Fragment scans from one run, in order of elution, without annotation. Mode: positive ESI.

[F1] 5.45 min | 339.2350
vs 50-100%: [337.1022]
w 0-5%: [163.0722]

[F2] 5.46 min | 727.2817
vs 50-100%: [107.0841	129.0678	131.0866	141.0698	183.1183	225.1639	226.1705	247.1171	415.2361	671.4102]

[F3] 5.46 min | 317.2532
vs 50-100%: [105.0323	149.0583]
m 5-20%: [106.0341	150.0616	177.0901	178.0923	263.2346	281.2477]
w 0-5%: [245.2225	299.2584]

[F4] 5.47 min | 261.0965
vs 50-100%: [145.0264	227.1635	243.2071	258.2822	259.2823]
s 20-50%: [105.0331	173.1313	197.1181	203.1732	225.1416]

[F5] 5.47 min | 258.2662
vs 50-100%: [105.0319	163.0744]
s 20-50%: [117.0936	125.0981	164.0764	203.1481	212.1926	219.1972	223.2067	240.2601]

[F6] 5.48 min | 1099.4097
vs 50-100%: [131.0826	142.0751	163.1097	559.2705	739.3307	799.3553	859.3710	919.4048	979.4146	1095.5043]

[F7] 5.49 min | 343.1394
vs 50-100%: [105.0322	163.0745]
m 5-20%: [106.0365	164.0758	165.0820	305.2397]
w 0-5%: [215.0461	255.1699	255.2271	327.0775]

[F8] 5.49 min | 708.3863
vs 50-100%: [365.1332]
s 20-50%: [201.1091	273.1684	366.1373	673.3781	674.3809]
m 5-20%: [111.0423	473.2708	601.3242	602.3268]

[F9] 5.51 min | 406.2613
vs 50-100%: [371.2410]
s 20-50%: [201.1474	227.1259	245.1371	372.2473]
m 5-20%: [171.0989	189.1147	202.1495	246.1472	365.1343]

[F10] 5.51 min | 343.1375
vs 50-100%: [105.0324	163.0737]
m 5-20%: [164.0748	207.1765]
w 0-5%: [241.2393]

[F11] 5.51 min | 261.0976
vs 50-100%: [93.0701	133.1003	147.1146	159.1152	207.0976	209.1472	225.1482	227.1702	233.1165	259.2783]

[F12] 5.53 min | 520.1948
vs 50-100%: [149.0582	293.0990]
s 20-50%: [193.0856	337.1292]
m 5-20%: [105.0323	150.0619	163.0751	294.1013	517.3136	518.3254]

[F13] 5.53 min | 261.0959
vs 50-100%: [121.0943	133.0659	167.1154	197.0205	207.1339	217.0713	228.1137	257.1364]
s 20-50%: [99.0436	201.0848]

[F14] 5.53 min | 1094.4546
vs 50-100%: [91.0545	131.0866	183.1135	191.0828	207.1131	217.1006	679.3097	739.3256	957.4451	979.4186]

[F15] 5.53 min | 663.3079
vs 50-100%: [337.1012	349.1945	365.1370]
s 20-50%: [155.0882	171.1029	249.1097	353.0784	366.1285	486.2597	661.3151]

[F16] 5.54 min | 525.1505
vs 50-100%: [178.0948	261.1464	302.9928	365.1277	421.1833	453.3446	471.3445	489.3620	491.3759	523.2941]

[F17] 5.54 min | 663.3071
vs 50-100%: [249.1084	337.1034	337.2321	349.1956	365.1342	373.2155	426.3012	455.2654	639.3887	661.3823]

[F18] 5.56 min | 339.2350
vs 50-100%: [337.1032]
m 5-20%: [163.0731	337.2313]

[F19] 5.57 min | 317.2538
vs 50-100%: [105.0324	149.0582]
s 20-50%: [150.0605	177.0903	263.2365	281.2446]
m 5-20%: [155.1118	155.1428	245.2221	299.2566]

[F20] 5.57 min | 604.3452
vs 50-100%: [365.1364]
s 20-50%: [569.3270]
m 5-20%: [227.1275	397.2245	399.2366	415.2356	567.3409	570.3453	588.3353	602.4038]

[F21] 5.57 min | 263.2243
vs 50-100%: [261.1071]
m 5-20%: [98.9763	107.0893	147.1120	162.1362	163.0361	165.0912	213.1087	216.1262	244.1909]

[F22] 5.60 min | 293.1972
vs 50-100%: [151.1092]
s 20-50%: [275.1979]
m 5-20%: [107.0832	109.0985	141.0902	161.0936	201.1101	259.2016	276.2073	291.1965]

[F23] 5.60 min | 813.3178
vs 50-100%: [181.0949	251.1791	252.1743	393.1977	513.2437	732.3238	809.3848]
s 20-50%: [197.1320	573.2583	693.3203]

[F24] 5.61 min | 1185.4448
vs 50-100%: [886.3973	1005.4239	1065.4561	1126.4779	1180.5277]
s 20-50%: [117.0694	325.1947	826.3618	885.4020	1182.5566]

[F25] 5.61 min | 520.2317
vs 50-100%: [163.0743]
s 20-50%: [105.0315	117.0889	164.0802	369.1307]
m 5-20%: [207.0602	221.1138	261.1068	337.1019	501.3465]

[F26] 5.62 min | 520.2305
vs 50-100%: [163.0737]
s 20-50%: [105.0335	117.0901	164.0793]
m 5-20%: [149.0224	184.0705	207.0597	221.1167	369.1280	518.3115]

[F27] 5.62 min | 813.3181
vs 50-100%: [145.1005	165.0758	195.1175	412.1236	485.8079	513.2393	541.3273	557.2722	573.2486	762.3311]

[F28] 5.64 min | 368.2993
vs 50-100%: [366.1370]
s 20-50%: [307.2596]
m 5-20%: [95.0793	108.0916	155.1080	175.1067	259.2000	272.1155	277.2164	351.2478]

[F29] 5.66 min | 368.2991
vs 50-100%: [307.2603	366.1374]
m 5-20%: [106.0866	133.0957	181.1227	211.1456	251.2031	267.1544	308.2731	365.1333]

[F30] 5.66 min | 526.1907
vs 50-100%: [365.1341]
s 20-50%: [105.0326	111.0824	130.0762	283.1532	285.0801	368.3120	389.2382	405.0752	508.3675]

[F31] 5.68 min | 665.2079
vs 50-100%: [337.1036	351.1159]
s 20-50%: [352.1222]
m 5-20%: [167.0795	171.0839	241.0725	338.1083	339.1088	353.0745	365.1333]

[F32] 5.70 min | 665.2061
vs 50-100%: [337.1028	351.1174]
s 20-50%: [352.1221]
m 5-20%: [206.0801	335.2198	338.1022	365.1298	577.5218	644.5403	663.3336]

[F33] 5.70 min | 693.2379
vs 50-100%: [351.1162	365.1344]
m 5-20%: [129.0713	134.1113	163.0691	317.1885	352.1198	366.1361	367.1429	673.4048]

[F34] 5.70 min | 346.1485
vs 50-100%: [163.0741]
s 20-50%: [105.0326	119.0469	149.0589]
m 5-20%: [91.0529	150.0609	164.0759	327.0724]
w 0-5%: [106.0406	213.0942]

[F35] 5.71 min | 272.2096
vs 50-100%: [109.0993	183.1726]
s 20-50%: [90.0539	95.0844	184.1743]
m 5-20%: [110.1031	113.1284	165.1611	231.1354	254.2057]

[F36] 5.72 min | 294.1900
vs 50-100%: [105.0276	123.0758	130.0762	149.1276	157.0802	181.1619	235.0937	275.1973	277.2178	291.1102]

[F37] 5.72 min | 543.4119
vs 50-100%: [272.2209]
s 20-50%: [273.2238]
m 5-20%: [177.0893	201.1105]
w 0-5%: [105.0311	195.1042	377.1955]

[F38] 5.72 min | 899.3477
vs 50-100%: [277.1923	316.1831]
s 20-50%: [129.0679	155.0815	181.1057	213.1225	398.2392	539.2526	818.3620	818.4002]

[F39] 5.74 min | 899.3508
vs 50-100%: [117.0674	223.1437	277.1906	337.2109	457.2640	517.2815	539.2626	599.2803	819.3956	897.3766]

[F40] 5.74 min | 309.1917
vs 50-100%: [193.1196]
m 5-20%: [123.0419	164.0787	194.1244	263.1985	291.1946	293.2085]
w 0-5%: [95.0484	106.0650	138.0681]

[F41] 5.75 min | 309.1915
vs 50-100%: [193.1207]
s 20-50%: [291.1946	293.2026]
m 5-20%: [109.1027	123.0448	140.9753	167.0615	194.1218	222.0944	273.1859]

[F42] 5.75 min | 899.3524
vs 50-100%: [168.0833	209.1040	222.1388	272.2207	278.2010	357.1984	458.2628	659.2997	895.4246	897.3763]

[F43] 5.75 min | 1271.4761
vs 50-100%: [311.1751	851.3797	971.4195	1031.4396	1091.4611	1092.4609	1151.4771	1152.4838	1211.5022	1212.5052]

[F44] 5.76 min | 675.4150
vs 50-100%: [337.1030	365.1325]
s 20-50%: [163.0711	366.1347]
m 5-20%: [149.0575	333.2012	343.1521	344.1480	433.3003	639.4227]

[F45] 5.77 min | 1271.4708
vs 50-100%: [851.3819	852.3818	1031.4366	1092.4672	1151.4863	1152.4822	1211.5088	1212.5112	1213.5497	1269.5459]

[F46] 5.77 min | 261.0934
vs 50-100%: [104.0580	109.0965	127.1138	166.0763	220.0990	225.1457]
s 20-50%: [119.0531	143.0722	181.0228	212.1377]

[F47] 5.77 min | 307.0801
vs 50-100%: [291.1927]
m 5-20%: [95.0096	153.0876	163.0724	165.0887	179.1075	245.1830	263.1970	273.1880	292.1973]

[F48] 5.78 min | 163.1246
vs 50-100%: [105.0319]
m 5-20%: [106.0347]
w 0-5%: [125.0244	135.0386	138.0564]

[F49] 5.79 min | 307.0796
vs 50-100%: [163.0735	291.1934]
s 20-50%: [105.0332	153.0902	179.1034	273.1807]
m 5-20%: [164.0755	165.0901	171.1002	263.1991]

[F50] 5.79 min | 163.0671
vs 50-100%: [105.0326]
m 5-20%: [106.0352	131.0554]
w 0-5%: [99.9659	119.0857]

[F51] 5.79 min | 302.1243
vs 50-100%: [163.0735]
s 20-50%: [105.0320	164.0770]
w 0-5%: [110.0705	146.0435]

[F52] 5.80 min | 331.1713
vs 50-100%: [149.0581]
s 20-50%: [105.0318]
m 5-20%: [106.0326	150.0610	219.2180	329.0878]
w 0-5%: [209.1197	213.0509]

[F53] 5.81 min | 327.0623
vs 50-100%: [152.0592	168.0544	285.2771	293.2087	307.2590	325.2078	325.2699]
s 20-50%: [213.1177	219.2033	261.1050]

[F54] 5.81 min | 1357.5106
vs 50-100%: [1238.5139	1297.5511	1298.5621]
s 20-50%: [997.4257	1117.4768	1177.4962	1239.5308	1299.5702	1353.6274	1355.6199]

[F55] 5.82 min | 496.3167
vs 50-100%: [104.1039	184.0709	261.1082]
s 20-50%: [125.0031	165.1680	193.1220	195.1275	337.1031	340.1304	478.3322]

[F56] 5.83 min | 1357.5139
vs 50-100%: [1297.5596]
s 20-50%: [1117.4891	1177.5054	1178.5088	1237.5245	1238.5326	1298.5590	1299.5411	1352.6064	1355.6188]

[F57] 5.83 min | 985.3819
vs 50-100%: [94.0760	183.1153	187.1133	220.1197	303.2076	423.2456	565.2772	745.3455	866.3708	983.4824]

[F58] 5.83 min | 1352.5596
vs 50-100%: [271.1426	495.2978	555.3124	1177.5020	1237.5225	1297.5671]
s 20-50%: [217.1037	239.1428	325.1905	1238.5249]

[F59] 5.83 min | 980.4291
vs 50-100%: [363.2296	603.3151	903.4208	904.4175]
s 20-50%: [91.0538	105.0675	117.0680	181.0978	233.1279	303.2084]

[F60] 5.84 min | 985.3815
vs 50-100%: [105.0694	363.2278	671.4462]
s 20-50%: [129.0680	141.0711	211.1458	565.2681	625.3009	904.4254	980.4817]

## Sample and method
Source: Homo sapiens
Mass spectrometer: maXis
Study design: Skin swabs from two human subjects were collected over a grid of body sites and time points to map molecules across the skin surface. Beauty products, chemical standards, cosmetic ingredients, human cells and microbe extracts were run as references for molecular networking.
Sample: material: skin swab
Title: Topobiographical molecular analysis of human skin
